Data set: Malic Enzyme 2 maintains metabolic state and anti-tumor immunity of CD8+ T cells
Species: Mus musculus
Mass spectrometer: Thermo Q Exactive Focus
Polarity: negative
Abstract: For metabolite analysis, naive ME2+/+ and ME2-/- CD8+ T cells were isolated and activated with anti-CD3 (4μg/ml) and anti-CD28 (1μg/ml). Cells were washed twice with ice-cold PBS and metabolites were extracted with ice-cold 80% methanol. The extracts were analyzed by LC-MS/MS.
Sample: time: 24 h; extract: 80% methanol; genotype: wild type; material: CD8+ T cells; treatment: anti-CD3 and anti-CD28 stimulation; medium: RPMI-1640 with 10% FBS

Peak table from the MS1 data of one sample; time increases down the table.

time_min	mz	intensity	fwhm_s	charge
22.77	155.947	2.7e5	134	-
22.77	108.020	2.3e5	123	-
22.78	78.959	3.4e5	8	-
22.78	178.984	2.6e5	13	-
22.82	194.940	1.7e5	4	-
22.86	171.139	7.5e5	5	-
22.86	73.030	5.0e5	7	-
22.88	98.025	1.1e6	9	-
22.89	129.056	4.6e5	26	-
22.91	171.139	7.4e5	3	-
22.91	176.984	6.0e5	27	-
22.91	355.979	1.3e5	71	-
22.92	76.970	1.6e6	5	-
22.92	174.993	8.5e5	5	-
22.94	174.956	3.7e5	7	-
22.94	194.940	1.7e5	16	-
22.97	83.025	1.2e6	29	-
22.98	217.006	1.3e5	5	-
23.03	76.970	1.6e6	5	-
23.03	171.103	6.5e5	12	-
23.04	171.139	8.3e5	16	-
23.09	76.970	1.7e6	6	-
23.09	95.980	4.5e5	127	-
23.12	75.009	1.6e6	12	-
23.12	115.040	9.4e5	17	-
23.12	98.025	8.9e5	8	-
23.13	121.030	1.0e6	10	-
23.13	202.027	4.1e5	16	-
23.13	194.940	2.3e5	8	-
23.13	194.982	1.5e5	12	-
23.16	157.124	4.4e5	139	-
23.16	179.038	3.1e5	21	-
23.18	94.980	2.0e5	5	-
23.21	96.978	3.2e5	58	-
23.21	179.038	3.0e5	5	-
23.23	75.009	1.4e6	3	-
23.23	173.958	6.4e5	17	-
23.24	96.970	7.0e5	15	-
23.24	73.030	5.3e5	25	-
23.26	98.025	8.0e5	6	-
